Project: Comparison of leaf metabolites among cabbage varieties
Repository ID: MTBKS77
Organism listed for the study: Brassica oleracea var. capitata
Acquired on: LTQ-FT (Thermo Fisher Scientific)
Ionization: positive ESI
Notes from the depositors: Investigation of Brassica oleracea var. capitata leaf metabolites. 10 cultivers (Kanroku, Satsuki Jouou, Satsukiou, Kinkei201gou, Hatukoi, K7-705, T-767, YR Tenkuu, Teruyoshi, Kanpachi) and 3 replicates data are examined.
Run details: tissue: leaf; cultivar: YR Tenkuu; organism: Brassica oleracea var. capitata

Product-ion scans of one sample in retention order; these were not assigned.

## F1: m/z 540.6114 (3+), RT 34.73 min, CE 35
522.175;100
518.812;73
443.001;58
406.341;56
461.322;53
482.540;52
789.535;50
784.533;43
411.419;41
386.124;40
497.021;39
419.343;32
469.515;24
418.283;23
278.055;23
499.326;23
259.015;15
495.016;15
319.960;14
455.149;13
176.089;12
338.095;9
246.118;8

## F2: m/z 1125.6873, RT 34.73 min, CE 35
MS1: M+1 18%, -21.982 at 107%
1067.618;100
1066.654;85
1107.605;25
1106.587;23
1065.980;12
995.525;8
996.580;6

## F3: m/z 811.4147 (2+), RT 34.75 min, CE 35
736.368;100
737.057;90
680.102;84
788.166;28
1164.571;28
722.669;21
1165.599;17
666.498;15
1065.490;15
681.050;14
665.807;14
793.544;12
1221.548;11
1066.516;9
1222.552;9
994.503;7
727.763;6
802.143;6
1166.615;6
788.989;6
308.368;5
723.535;5
728.539;4
792.661;4

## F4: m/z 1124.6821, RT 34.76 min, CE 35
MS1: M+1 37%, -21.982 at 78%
1065.632;100
1066.618;96
1106.645;24
1105.614;21
994.596;8
995.620;7
1037.657;4
1038.660;4

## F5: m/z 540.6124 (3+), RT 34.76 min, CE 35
736.674;100
525.830;8
481.958;6
491.724;5

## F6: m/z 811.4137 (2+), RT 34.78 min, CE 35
737.048;100
680.080;76
736.346;75
788.132;25
1164.540;21
722.630;20
666.091;18
1165.548;16
680.882;11
793.120;9
727.797;9
1221.590;9
1065.458;8
1222.605;7
1066.544;7
793.944;7
801.775;6
788.917;5
666.989;5
1166.603;4

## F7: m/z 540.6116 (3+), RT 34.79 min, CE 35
509.152;100
523.374;89
509.808;75
395.610;68
491.214;64
467.521;61
505.139;51
626.408;43
227.054;37
879.301;37
505.944;35
288.951;34
522.571;32
393.457;30
809.379;28
184.102;28
326.978;25
482.067;21
449.482;20
243.479;18
448.300;14
234.181;13
329.405;12
280.220;12
456.339;11
378.920;10
414.665;10
458.434;10

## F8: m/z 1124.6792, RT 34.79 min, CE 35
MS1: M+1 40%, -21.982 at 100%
1065.668;100
1066.643;88
1105.672;23
1106.668;23
994.669;7
995.619;6

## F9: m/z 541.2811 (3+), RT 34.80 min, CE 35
737.057;100
736.306;30
491.664;20
680.553;7
510.123;5
525.833;5
497.836;5

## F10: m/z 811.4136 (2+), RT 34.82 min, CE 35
736.630;100
680.521;31
679.779;23
788.134;17
737.440;16
1164.572;15
666.129;14
722.680;13
1165.606;10
1065.479;7
793.147;7
1221.563;6
802.105;6
1066.486;5
793.990;5
1222.625;5
789.080;4

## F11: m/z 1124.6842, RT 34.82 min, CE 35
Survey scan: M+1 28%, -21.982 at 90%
1065.702;100
1066.644;96
1106.706;26
1105.629;23
994.562;8
995.631;6

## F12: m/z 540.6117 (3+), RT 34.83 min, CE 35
232.374;100
404.984;68
427.289;58
425.804;44
395.888;43
643.482;38
489.329;34
522.282;33
497.236;32
504.991;31
566.143;29
626.123;28
445.980;27
512.222;18
510.143;18
407.349;17
807.299;12
248.297;12
416.465;9
294.116;8

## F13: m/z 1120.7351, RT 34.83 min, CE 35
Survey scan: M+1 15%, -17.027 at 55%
1093.783;100
890.087;97
811.022;54
992.644;39
768.411;39
765.457;34
777.866;29
824.545;28
1007.859;26
964.463;24
948.775;23
836.372;21
654.429;20
990.319;20
994.890;19
878.107;16
922.644;16
912.751;14
958.515;13
620.429;13
554.470;12
908.519;12
660.830;12
659.468;12
750.991;11
851.607;11
1092.458;11
515.307;10

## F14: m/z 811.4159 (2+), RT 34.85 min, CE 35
736.650;100
680.089;45
788.164;18
1164.560;16
737.506;15
722.745;13
666.108;13
1165.587;13
681.018;8
1221.621;7
1065.534;7
801.816;6
728.112;6
793.192;5
794.004;5
1066.534;4
1222.550;4

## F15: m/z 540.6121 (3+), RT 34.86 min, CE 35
523.203;100
441.397;51
327.094;50
482.446;50
453.583;48
463.147;48
153.028;39
526.305;39
438.310;39
512.127;37
412.066;31
253.530;31
199.087;28
505.493;26
261.560;26
374.095;25
396.328;24
241.402;23
314.269;23
365.561;21
442.432;19
277.377;17
521.941;16
496.463;15
516.867;13
472.072;11
467.327;8
466.376;8

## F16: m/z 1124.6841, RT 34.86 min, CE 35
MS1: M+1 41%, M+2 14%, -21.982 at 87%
1066.650;100
1065.630;59
1106.686;25
1105.702;12
995.614;8
994.610;4

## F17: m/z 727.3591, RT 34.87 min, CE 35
709.076;100
629.385;56
610.559;50
587.563;45
517.605;45
465.919;33
321.223;33
565.145;31
413.175;29
653.593;28
609.479;26
628.597;26
685.617;25
488.789;22
597.386;22
461.206;21
580.170;18
650.534;17
415.208;16
502.253;16
611.229;16
238.233;15
290.003;14
464.394;14
532.534;14
615.584;11
485.431;10
660.209;10

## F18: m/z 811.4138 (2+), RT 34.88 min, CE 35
737.006;100
736.296;71
680.099;69
788.137;27
1164.591;20
722.652;19
1165.562;17
666.521;13
680.948;12
793.211;11
794.006;10
1065.458;9
1066.506;8
1221.609;8
788.934;7
727.940;7
665.773;7
1222.595;7
723.513;6
1166.632;6
737.957;5
994.537;5

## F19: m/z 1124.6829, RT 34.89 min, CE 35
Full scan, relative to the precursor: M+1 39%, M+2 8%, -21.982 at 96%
1065.676;100
1066.668;90
1106.653;24
1105.676;24
995.625;7
994.543;6

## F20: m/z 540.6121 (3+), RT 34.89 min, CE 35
384.505;100
808.940;70
290.162;69
504.393;68
455.198;64
496.358;53
207.555;53
208.851;48
396.207;45
301.238;43
187.125;40
499.917;40
428.140;27
171.288;27
725.267;23
267.368;23
411.164;22
423.472;16
408.237;15
609.450;14

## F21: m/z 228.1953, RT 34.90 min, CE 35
193.188;100
211.247;74
175.162;60
210.214;51
109.118;6

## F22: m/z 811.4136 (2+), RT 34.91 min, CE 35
736.626;100
680.094;49
737.487;20
788.611;15
1164.576;15
1165.540;13
722.686;13
666.067;13
680.947;11
787.807;9
793.250;8
1065.515;8
1221.624;6
794.175;5
1222.652;5
1066.479;5
727.778;4

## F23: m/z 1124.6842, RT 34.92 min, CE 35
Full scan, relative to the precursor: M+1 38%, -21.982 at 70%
1066.641;100
1065.636;49
1106.632;24
1105.673;11
995.584;6

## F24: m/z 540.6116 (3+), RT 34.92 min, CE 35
582.659;100
522.428;92
420.962;79
448.087;73
512.481;68
523.593;64
485.117;63
437.384;61
202.235;51
505.012;43
313.065;39
490.310;38
1164.884;38
196.212;37
728.217;35
407.185;35
188.069;35
449.242;32
223.458;31
396.250;30
287.120;26
450.480;26
351.899;21
456.073;20
284.395;16
253.119;15
376.062;10

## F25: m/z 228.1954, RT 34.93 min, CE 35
193.247;100
211.253;75
175.139;63
210.215;47
97.125;5

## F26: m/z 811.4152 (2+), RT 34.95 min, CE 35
736.729;100
680.137;43
737.514;20
788.271;17
666.485;16
1165.567;13
722.755;12
1164.518;10
681.000;10
794.040;8
789.032;8
793.315;8
1222.568;6
1066.493;6
728.021;6
1166.581;5
665.714;5
1065.490;5
1221.744;4
801.688;4
995.514;4
723.496;4

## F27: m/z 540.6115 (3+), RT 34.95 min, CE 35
497.885;100
327.264;82
512.246;71
485.962;48
523.021;45
502.342;39
307.104;33
456.422;32
525.753;32
736.813;30
428.379;28
1065.909;24
407.320;21
491.045;20
509.076;19
897.498;16
448.603;12
379.129;12
309.938;12
265.230;7
489.037;7
361.320;6

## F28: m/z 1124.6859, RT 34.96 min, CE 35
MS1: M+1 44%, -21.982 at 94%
1066.635;100
1065.626;80
1106.641;24
1105.671;19
995.588;6
994.611;6

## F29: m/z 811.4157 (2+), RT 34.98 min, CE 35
736.654;100
680.513;33
679.840;24
737.461;23
788.120;17
666.174;16
1165.559;14
1164.513;12
723.145;10
793.540;9
1065.525;7
788.921;7
1221.563;6
1066.479;6
1222.602;6
801.838;5
722.368;5
1166.653;4

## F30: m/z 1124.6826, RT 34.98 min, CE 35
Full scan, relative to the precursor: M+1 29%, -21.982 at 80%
1066.654;100
1065.692;82
1106.702;23
1105.776;20
995.661;7
994.576;6
1038.621;4
